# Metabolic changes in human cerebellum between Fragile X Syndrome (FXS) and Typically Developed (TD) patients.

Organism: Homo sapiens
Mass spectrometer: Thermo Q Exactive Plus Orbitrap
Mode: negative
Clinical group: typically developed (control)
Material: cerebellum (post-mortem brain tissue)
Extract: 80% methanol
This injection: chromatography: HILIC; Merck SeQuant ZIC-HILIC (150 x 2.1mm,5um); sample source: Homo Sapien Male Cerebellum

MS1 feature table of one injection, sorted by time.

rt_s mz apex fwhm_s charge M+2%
885 145.051 1.9e5 7 - -
885 91.029 1.1e5 9 - -
885 175.062 9.6e4 6 - -
885 130.040 9.0e4 17 - -
885 108.019 6.2e4 9 - -
885 187.062 6.0e4 7 - -
885 133.040 5.3e4 6 - -
885 172.062 5.3e4 7 - -
885 201.078 4.9e4 6 - -
885 164.046 4.7e4 7 - -
885 198.078 4.4e4 7 - -
885 166.061 4.3e4 7 - -
885 190.073 4.1e4 7 - -
885 216.089 4.0e4 7 - -
885 146.071 3.9e4 16 - -
885 144.056 3.7e4 7 - -
885 140.046 3.6e4 7 - -
885 135.055 3.2e4 7 - -
885 191.057 2.9e4 7 - -
885 150.030 2.4e4 7 - -
885 158.046 2.3e4 7 - -
885 203.093 2.2e4 7 - -
886 188.939 2.9e4 19 - -
886 220.147 2.8e4 15 - -
888 114.933 1.6e5 6 - -
888 215.906 2.6e4 22 - -
888 90.026 2.2e4 15 - -
888 258.857 2.2e4 36 - -
891 170.996 2.5e4 9 - -
892 157.051 1.2e5 10 - -
892 118.040 1.2e5 9 - -
892 123.044 1.2e5 99 - -
892 150.066 1.1e5 19 - -
892 186.078 1.0e5 17 - -
892 189.078 1.0e5 10 - -
892 105.045 9.6e4 9 - -
892 160.051 7.8e4 10 - -
892 146.035 6.9e4 6 - -
892 152.046 5.8e4 9 - -
892 116.024 4.7e4 6 - -
892 123.019 3.6e4 9 - -
892 199.062 3.6e4 4 - -
892 161.082 3.3e4 6 - -
892 199.097 3.1e4 80 - -
892 229.084 2.7e4 4 - -
892 116.932 2.7e4 46 - -
892 241.084 2.7e4 6 - -
892 212.094 2.6e4 9 - -
892 239.105 2.5e4 4 - -
892 186.157 2.0e4 7 - -
895 115.920 2.2e4 6 - -
896 92.928 1.8e5 10 - -
896 131.035 1.2e5 4 - -
896 140.046 3.4e4 6 - -
896 99.044 2.1e4 16 - -
896 442.749 2.0e4 6 - -
899 143.070 1.5e5 30 - -
899 97.028 3.3e4 13 - -
899 140.965 2.8e4 38 - -
899 182.988 2.6e4 126 - -
901 215.906 2.3e4 12 - -
901 83.013 2.0e4 16 - -
902 138.066 5.1e4 9 - -
902 160.062 2.5e4 10 - -
902 164.954 2.3e4 26 - -
902 183.102 2.2e4 17 - -
904 172.970 3.1e4 33 - -
904 116.932 3.0e4 6 - -
904 138.019 2.4e4 22 - -
904 141.055 2.3e4 15 - -
905 127.039 2.8e4 129 - -
907 164.082 2.2e4 10 - -
907 132.019 2.0e4 9 - -
908 115.039 1.9e5 32 - -
908 134.035 1.8e5 16 - -
908 131.035 1.5e5 6 - -
908 107.024 1.3e5 16 - -
908 216.089 5.7e4 12 - -
908 93.008 4.8e4 10 - -
908 116.024 4.3e4 13 - -
908 144.056 4.2e4 10 - -
908 158.046 3.1e4 6 - -
908 120.019 2.9e4 10 - -
908 146.054 2.8e4 15 - -
908 182.864 2.6e4 73 - -
908 147.030 2.6e4 9 - -
908 161.082 2.5e4 10 - -
908 115.920 2.2e4 22 - -
908 176.046 2.2e4 6 - -
908 96.055 2.1e4 28 - -
908 142.050 2.1e4 12 - -
910 108.019 1.1e5 16 - -
910 150.066 1.0e5 12 - -
910 173.046 6.1e4 12 - -
910 205.073 3.7e4 6 - -
910 135.030 3.5e4 10 - -
910 135.055 3.4e4 6 - -
910 146.071 3.3e4 10 - -
910 191.093 3.2e4 12 - -
910 203.093 2.7e4 9 - -
910 179.057 2.6e4 10 - -
910 137.046 2.5e4 7 - -
910 212.094 2.5e4 13 - -
910 99.044 2.1e4 7 - -
910 112.050 2.1e4 28 - -
910 200.057 2.0e4 9 - -
911 129.055 1.7e5 25 - -
912 184.967 2.5e4 76 - -
912 226.844 2.3e4 16 - -
912 191.019 2.3e4 46 - -
914 157.051 1.4e5 16 - -
914 130.040 1.4e5 9 - -
914 147.067 1.2e5 16 - -
914 187.062 9.3e4 16 - -
914 172.062 8.0e4 16 - -
914 160.051 7.4e4 16 - -
914 152.046 7.2e4 16 - -
914 146.035 7.0e4 16 - -
914 119.024 6.7e4 12 - -
914 133.040 6.4e4 16 - -
914 188.057 5.3e4 6 - -
914 184.062 5.1e4 16 - -
914 123.019 5.1e4 16 - -
914 178.061 4.8e4 6 - -
914 228.089 4.7e4 6 - -
914 150.030 4.7e4 15 - -
914 134.071 4.6e4 10 - -
914 214.074 4.2e4 9 - -
914 193.072 4.1e4 15 - -
914 174.067 3.9e4 15 - -
914 244.084 3.3e4 4 - -
914 165.077 3.2e4 15 - -
914 214.898 3.2e4 7 - -
914 255.100 2.8e4 3 - -
914 220.084 2.8e4 4 - -
914 243.100 2.7e4 4 - -
914 242.105 2.6e4 4 - -
914 127.014 2.5e4 23 - -
914 133.059 2.4e4 12 - -
914 239.105 2.2e4 4 - -
914 240.089 2.2e4 4 - -
914 258.100 2.1e4 4 - -
914 226.073 2.1e4 4 - -
914 246.100 2.1e4 4 - -
914 196.894 2.0e4 6 - -
914 153.030 2.0e4 6 - -
915 144.066 2.7e4 36 - -
915 122.032 2.4e4 13 - -
917 136.039 2.0e4 25 - -
917 96.959 2.0e4 28 - -
918 83.013 2.0e4 13 - -
920 162.959 7.2e4 19 - -
920 150.030 3.8e4 7 - -
920 205.073 3.6e4 6 - -
920 110.043 3.4e4 25 - -
920 152.923 3.1e4 86 - -
920 183.967 2.9e4 45 - -
920 126.030 2.7e4 17 - -
920 230.104 2.5e4 4 - -
920 154.061 2.0e4 16 - -
921 151.039 3.0e4 73 - -
921 161.082 2.8e4 13 - -
921 182.864 2.2e4 13 - -
921 168.910 2.0e4 13 - -
923 92.928 1.8e5 58 - -
923 116.932 2.7e4 15 - -
924 140.071 2.7e4 94 - -
924 220.887 2.6e4 28 - -
926 133.065 2.2e4 17 - -
927 183.138 2.6e4 41 - -
927 118.950 2.4e4 32 - -
927 200.957 2.2e4 16 - -
928 92.020 2.1e4 20 - -
930 131.035 1.4e5 6 - -
930 157.051 1.1e5 7 - -
930 150.066 1.1e5 17 - -
930 146.035 5.0e4 6 - -
930 151.050 3.2e4 16 - -
930 103.998 2.5e4 20 - -
930 112.050 2.5e4 6 - -
930 183.067 2.5e4 12 - -
930 116.034 2.4e4 32 - -
930 90.026 2.2e4 29 - -
931 193.072 3.4e4 6 - -
931 232.084 3.1e4 4 - -
931 133.059 3.1e4 6 - -
931 226.073 2.6e4 6 - -
931 214.898 2.4e4 10 - -
931 147.027 2.4e4 77 - -
931 108.038 2.2e4 6 - -
931 125.023 2.0e4 6 - -
933 115.920 2.4e4 6 - -
936 170.081 2.2e4 12 - -
937 126.055 2.9e4 48 - -
937 137.046 2.7e4 7 - -
937 141.055 2.2e4 32 - -
939 91.029 1.4e5 15 - -
939 203.093 2.6e4 10 - -
939 172.970 2.6e4 46 - -
939 108.044 2.2e4 38 - -
